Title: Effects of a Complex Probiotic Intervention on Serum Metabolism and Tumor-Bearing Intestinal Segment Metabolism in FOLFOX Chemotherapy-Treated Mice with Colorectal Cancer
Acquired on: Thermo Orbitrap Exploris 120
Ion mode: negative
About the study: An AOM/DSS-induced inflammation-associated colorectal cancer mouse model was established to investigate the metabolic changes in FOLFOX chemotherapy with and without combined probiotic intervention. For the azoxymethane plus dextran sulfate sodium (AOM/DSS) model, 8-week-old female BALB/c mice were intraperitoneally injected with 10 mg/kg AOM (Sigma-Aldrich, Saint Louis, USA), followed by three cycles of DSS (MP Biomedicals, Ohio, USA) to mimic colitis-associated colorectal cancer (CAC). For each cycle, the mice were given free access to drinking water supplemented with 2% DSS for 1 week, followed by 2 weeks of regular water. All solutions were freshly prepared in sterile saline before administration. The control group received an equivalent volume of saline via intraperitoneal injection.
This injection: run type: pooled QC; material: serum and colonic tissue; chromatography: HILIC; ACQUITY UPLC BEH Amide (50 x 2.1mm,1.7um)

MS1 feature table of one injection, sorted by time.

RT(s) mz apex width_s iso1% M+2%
118 1009.613 1.5e6 2 - -
118 566.345 1.0e6 5 - -
118 782.494 9.9e5 2 - -
118 249.087 8.9e5 3 - -
118 670.356 8.9e5 3 - -
118 152.023 5.1e5 4 - -
118 641.087 3.6e5 8 - -
118 275.022 3.6e5 3 - -
118 928.565 3.4e5 3 - -
118 1043.606 1.6e6 3 66 -
118 576.329 1.6e6 5 42 -
118 646.357 1.5e6 4 34 -
118 875.560 1.4e6 3 - -
118 119.298 7.8e5 3 - -
118 214.108 4.1e5 9 - -
118 236.104 3.8e5 20 - -
119 786.402 1.4e6 3 72 -
119 95.615 1.2e6 3 - -
119 116.631 1.1e6 3 - -
119 564.330 9.1e5 3 - -
119 810.524 8.3e5 6 38 -
119 138.587 6.8e5 3 - -
119 116.743 5.5e5 3 - -
119 494.323 5.5e5 4 - -
119 1071.659 5.4e5 4 65 -
119 136.891 4.5e5 6 - -
119 327.232 4.0e5 68 - -
119 133.050 3.8e5 3 - -
119 205.028 3.3e5 19 - -
119 283.067 2.6e5 7 - -
119 132.867 2.3e5 5 - -
119 135.031 2.3e5 3 - -
120 831.499 1.6e6 3 43 -
120 537.329 1.6e6 4 22 -
120 652.319 1.5e6 4 25 22
120 409.234 1.2e6 4 - -
120 1047.660 1.1e6 3 47 -
120 158.082 5.7e5 3 - -
120 999.636 5.7e5 3 61 -
120 303.049 4.4e5 5 - -
120 245.093 3.3e5 5 - -
120 87.045 3.1e5 4 - -
120 117.055 1.8e6 3 - -
120 119.034 1.7e6 4 - -
120 1052.642 1.6e6 5 - -
120 217.002 1.4e6 5 - -
120 494.360 1.2e6 3 - -
120 807.500 1.0e6 3 55 -
120 798.380 8.3e5 3 - -
120 498.261 7.8e5 3 - -
120 568.393 6.4e5 5 - -
120 904.564 5.3e5 3 77 -
120 612.302 4.6e5 4 - -
120 800.377 3.7e5 3 - -
120 201.025 3.5e5 5 - -
120 227.200 2.5e5 5 - -
120 295.227 2.2e5 4 - -
120 186.088 2.1e5 3 - -
120 215.013 1.6e5 3 - -
121 466.293 1.0e6 3 - -
121 151.061 8.7e5 3 - -
121 528.285 7.4e5 3 - -
121 109.040 4.2e5 16 - -
121 395.099 3.9e5 3 - -
121 186.113 3.1e5 3 - -
121 825.399 3.0e5 3 - -
121 461.247 2.8e5 4 - -
121 305.247 1.2e5 3 - -
122 526.313 1.8e6 3 29 -
122 570.339 8.5e5 4 - -
122 582.340 6.8e5 2 - -
122 947.606 6.3e5 3 - -
122 329.169 4.4e5 3 - -
122 330.068 3.4e5 6 - -
122 737.535 2.3e5 7 - -
122 389.290 1.6e5 67 - -
122 249.078 1.0e6 3 - -
122 474.261 6.9e5 3 - -
122 561.254 5.9e5 3 - -
122 929.560 5.8e5 3 - -
122 543.339 5.3e5 3 - -
122 516.321 4.7e5 3 - -
122 659.344 4.5e5 3 - -
122 577.228 4.1e5 3 - -
122 720.358 3.4e5 3 - -
122 275.057 2.8e5 8 - -
122 696.370 2.6e5 2 - -
122 357.104 2.5e5 3 - -
122 241.092 2.3e5 4 - -
122 231.991 2.1e5 3 - -
122 764.554 2.0e5 7 - -
123 466.329 1.7e6 3 - -
123 537.254 5.7e5 3 - -
123 146.982 5.2e5 3 - -
123 510.235 3.6e5 3 - -
123 129.019 3.3e5 4 - -
123 632.354 3.3e5 4 - -
123 464.314 2.4e5 3 - -
123 162.956 2.3e5 7 - -
123 656.355 2.2e5 4 - -
123 148.979 1.9e5 5 - -
123 223.038 1.8e5 3 - -
123 462.255 1.7e5 4 - -
124 612.386 1.6e6 5 31 -
124 791.588 1.2e6 5 47 14
124 89.002 1.1e6 3 - -
124 610.370 8.5e5 5 29 -
124 291.056 7.3e5 4 - -
124 923.503 6.9e5 3 - -
124 925.516 5.5e5 3 - -
124 901.698 4.7e5 4 59 29
124 270.974 4.6e5 6 - -
124 450.261 4.4e5 3 - -
124 927.536 3.0e5 2 - -
124 288.985 2.7e5 6 - -
124 848.596 2.0e5 5 - -
124 765.559 1.8e5 7 - -
124 971.527 1.7e5 4 - -
124 847.644 1.7e5 5 - -
124 162.939 1.5e5 29 - -
124 313.118 1.4e5 5 - -
124 313.050 1.3e5 7 - -
124 149.046 9.2e4 7 - -
124 197.807 1.5e6 3 - -
124 89.016 1.2e6 4 - -
124 89.031 1.1e6 4 - -
124 89.018 1.1e6 4 - -
124 89.033 1.0e6 3 - -
124 179.055 8.9e5 4 - -
124 507.222 7.5e5 3 - -
124 199.804 7.3e5 3 - -
124 901.542 7.2e5 4 56 24
124 89.036 6.4e5 3 - -
124 89.013 6.3e5 5 - -
124 190.051 5.1e5 7 - -
124 114.024 3.4e5 3 - -
124 846.583 2.5e5 4 - -
124 255.821 2.1e5 3 - -
124 874.613 1.8e5 5 - -
124 943.507 1.8e5 5 - -
124 970.524 1.7e5 7 - -
124 925.745 1.5e5 3 - -
124 239.076 1.5e5 6 - -
124 201.801 1.5e5 4 - -
124 298.988 1.4e5 6 - -
124 959.478 1.2e5 6 - -
124 121.944 1.2e5 11 - -
124 986.499 1.1e5 7 - -
125 195.810 1.2e6 3 - -
125 89.030 1.0e6 6 - -
125 115.020 9.7e5 5 - -
125 71.014 9.6e5 4 - -
125 89.046 8.9e5 4 - -
125 438.297 7.9e5 3 - -
125 672.349 6.4e5 3 48 -
125 277.023 4.8e5 7 - -
125 174.001 3.2e5 7 - -
125 642.339 3.2e5 3 - -
125 297.206 2.5e5 4 - -
125 279.998 2.5e5 5 - -
125 448.179 2.3e5 3 - -
125 397.071 2.1e5 3 - -
125 819.620 1.8e5 5 - -
125 124.040 1.6e5 7 - -
125 267.232 1.6e5 7 - -
125 263.058 1.6e5 4 - -
125 189.054 1.5e5 4 - -
125 419.047 1.3e5 4 - -
125 885.504 8.6e4 5 - -
126 377.196 1.2e6 3 - -
126 119.947 2.9e5 15 - -
126 440.191 2.2e5 2 - -
126 305.142 2.0e5 4 - -
126 618.339 8.5e5 3 36 20
126 648.350 8.2e5 3 39 -
126 417.118 6.7e5 2 - -
126 330.202 5.0e5 3 - -
126 187.027 2.4e5 5 - -
126 295.190 2.0e5 6 - -
126 621.314 1.5e5 3 - -
126 88.040 1.2e5 11 - -
126 417.321 1.2e5 60 - -
127 295.129 8.4e5 3 - -
127 285.206 2.9e5 5 - -
127 230.996 2.6e5 3 - -
128 171.027 6.8e5 6 - -
128 540.271 6.2e5 3 32 -
128 142.050 5.3e5 3 - -
128 273.170 2.6e5 6 - -
128 245.092 1.7e5 18 - -
128 467.300 1.6e5 3 - -
128 530.277 1.2e5 3 - -
128 300.066 1.1e5 6 - -
128 395.096 9.3e4 4 - -
128 199.170 5.6e4 43 - -
128 274.061 5.5e4 11 - -
128 598.371 1.4e6 3 30 -
128 249.078 8.1e5 4 13 -
128 628.381 4.8e5 3 - -
128 219.175 3.2e5 41 - -
128 158.060 2.2e5 8 - -
128 248.081 2.2e5 4 - -
128 227.201 1.9e5 55 - -
128 433.029 1.6e5 3 - -
128 601.347 1.6e5 3 - -
128 574.327 1.5e5 2 - -
128 763.590 1.4e5 5 - -
128 247.062 9.4e4 6 - -
128 254.062 7.9e4 5 - -
128 118.992 7.9e4 8 - -
128 873.698 7.8e4 6 - -
128 186.088 7.7e4 6 - -
128 234.975 7.6e4 5 - -
128 244.082 6.8e4 4 - -
128 626.343 5.9e4 3 - -
128 415.305 5.2e4 39 - -
128 845.671 3.8e4 6 - -
128 840.574 3.6e4 16 - -
129 141.016 1.3e6 8 - -
129 516.271 5.3e5 3 31 -
129 151.061 4.0e5 5 - -
129 156.990 3.8e5 8 - -
129 222.076 2.7e5 3 - -
129 131.071 2.6e5 3 - -
129 844.605 1.4e5 9 - -
129 281.175 1.2e5 7 - -
129 121.029 1.1e5 19 - -
129 162.982 8.2e4 41 - -
129 97.040 8.2e4 6 - -
129 189.034 6.7e4 5 - -
129 169.833 6.0e4 12 - -
129 869.674 5.0e4 8 - -
129 110.024 4.8e4 11 - -
130 155.009 1.0e6 3 - -
130 111.020 5.5e5 3 - -
130 296.072 5.3e5 5 - -
130 239.986 4.0e5 3 - -
130 594.339 3.6e5 5 - -
130 216.980 3.5e5 3 - -
130 269.053 2.3e5 4 - -
130 816.573 1.5e5 8 53 -
130 789.610 1.5e5 8 - -
130 818.588 8.9e4 8 - -
130 233.077 8.4e4 3 - -
130 223.081 7.9e4 8 - -
130 620.459 7.7e4 6 - -
130 271.051 7.3e4 3 - -
130 165.837 7.2e4 13 - -
130 250.144 5.0e4 6 - -
130 262.092 5.0e4 7 - -
130 135.031 4.7e4 13 - -
130 153.992 4.1e4 11 - -
130 199.133 3.4e4 40 - -
130 307.190 3.3e4 5 - -
131 445.076 3.9e5 3 - -
131 291.039 1.7e5 3 - -
131 508.072 1.3e5 3 - -
131 286.034 8.9e4 2 - -
131 246.980 7.5e4 30 - -
131 329.248 5.7e4 13 - -
131 228.204 4.6e4 6 - -
131 143.107 4.0e4 15 - -
131 229.069 1.8e6 3 - -
131 215.053 1.2e6 4 12 -
131 407.279 1.0e6 4 33 -
131 283.190 7.9e5 6 19 -
131 185.042 7.3e5 3 - -
131 231.027 4.7e5 4 - -
131 614.366 4.3e5 3 - -
131 147.066 4.1e5 3 - -
131 607.347 3.7e5 3 - -
131 261.028 2.7e5 3 - -
131 245.083 1.5e5 4 - -
131 600.350 1.5e5 4 - -
131 233.154 1.2e5 17 - -
131 573.314 1.1e5 3 - -
131 311.185 1.0e5 4 - -
131 241.118 9.4e4 3 - -
131 546.295 8.0e4 3 - -
131 85.029 7.2e4 9 - -
131 635.282 6.5e4 8 - -
131 604.287 5.7e4 10 - -
131 684.100 5.3e4 3 - -
131 203.022 3.7e4 4 - -
132 570.340 9.6e5 4 30 7
132 287.057 3.3e5 3 - -
132 136.891 1.7e5 14 - -
132 596.354 1.4e5 4 - -
132 129.019 1.1e5 12 - -
132 211.946 8.9e4 14 - -
132 171.102 8.4e4 24 - -
132 231.067 6.1e4 10 - -
132 253.030 4.9e4 10 - -
132 133.050 4.6e4 6 - -
132 165.041 4.5e4 8 - -
132 132.900 3.9e4 9 - -
132 226.012 3.3e4 3 - -
133 255.159 6.8e5 4 15 -
133 246.991 6.0e5 3 - -
133 496.303 4.2e5 3 36 -
133 257.175 3.8e5 4 16 -
133 277.111 1.9e5 4 - -
133 415.196 1.3e5 3 - -
133 634.333 6.9e4 3 - -
133 163.840 6.6e4 13 - -
133 144.045 6.0e4 16 - -
133 243.967 6.0e4 7 - -
133 302.054 3.6e5 3 - -
133 556.324 1.8e5 3 - -
133 279.126 7.3e4 3 - -
133 173.026 7.2e4 11 - -
133 100.022 7.1e4 3 - -
133 541.333 4.3e4 3 - -
133 237.185 4.1e4 5 - -
133 775.595 3.5e4 4 - -
133 186.864 2.4e4 6 - -
134 117.055 1.8e5 4 - -
134 127.001 1.8e5 7 - -
134 263.094 1.1e5 4 - -
134 165.076 9.3e4 4 - -
134 243.899 7.3e4 15 - -
134 190.858 6.9e4 11 - -
134 232.997 5.2e4 5 - -
134 564.329 4.6e4 4 - -
135 215.072 1.4e6 3 8 -
135 73.029 6.9e5 4 - -
135 214.076 3.0e5 3 - -
135 263.113 2.9e5 3 - -
135 747.564 1.5e5 5 43 -
135 225.926 1.0e5 19 - -
135 284.124 9.9e4 4 - -
135 509.238 6.0e4 3 - -
135 253.144 1.4e5 7 - -
135 540.329 1.3e5 4 - -
135 158.118 9.5e4 4 - -
135 288.083 9.3e4 3 - -
135 188.971 8.6e4 4 - -
135 857.672 7.9e4 5 45 -
135 278.054 6.1e4 3 - -
135 350.064 4.9e4 3 - -
135 207.050 4.5e4 5 - -
135 830.589 4.3e4 4 - -
135 189.113 4.3e4 3 - -
135 171.946 4.3e4 5 - -
135 802.557 4.1e4 4 - -
135 225.185 3.9e4 15 - -
136 306.057 1.7e6 4 10 2
136 242.077 8.6e5 4 10 -
136 328.039 7.7e5 4 9 -
136 209.948 5.1e5 15 13 -
136 269.066 4.6e5 3 - -
136 202.987 2.0e5 6 - -
136 344.013 1.9e5 4 - -
136 153.030 1.8e5 4 - -
136 188.092 1.6e5 3 - -
136 301.020 1.6e5 4 - -
136 487.131 1.3e5 2 - -
136 183.041 1.1e5 4 - -
136 299.076 7.7e4 4 - -
136 355.075 5.9e4 3 - -
136 316.994 5.7e4 4 - -
136 167.836 4.9e4 6 - -
136 142.975 4.7e4 6 - -
136 302.098 4.6e4 4 - -
136 198.907 3.9e4 9 - -
136 244.058 3.7e4 4 - -
136 371.048 3.4e4 3 - -
136 569.364 3.3e4 4 - -
136 325.064 3.3e4 3 - -
136 206.020 2.6e4 15 - -
136 293.211 2.2e4 18 - -
137 249.185 6.6e4 4 - -
137 89.029 3.0e4 9 - -
137 120.020 2.3e4 12 - -
137 257.102 2.0e4 3 - -
138 697.355 4.4e4 3 - -
138 684.101 3.5e4 31 56 -
138 255.246 2.9e4 14 - -
138 195.932 2.5e4 18 - -
138 556.361 1.2e5 3 - -
138 393.264 8.4e4 4 - -
138 346.140 5.3e4 4 - -
138 217.877 2.9e4 19 - -
138 868.604 2.8e4 8 - -
138 224.004 2.5e4 23 - -
138 865.576 2.2e4 7 - -
138 595.287 2.2e4 5 - -
139 357.213 2.2e5 3 - -
139 217.052 1.4e5 10 - -
139 307.154 1.3e5 5 - -
139 271.191 1.2e5 8 - -
139 263.164 5.6e4 5 - -
139 167.013 3.7e4 3 - -
139 159.029 2.6e4 13 - -
140 216.981 2.5e5 4 - -
140 274.104 5.5e4 12 - -
140 137.024 5.5e4 15 - -
140 220.064 4.3e4 3 - -
140 309.170 4.0e4 4 - -
140 253.049 3.0e4 3 - -
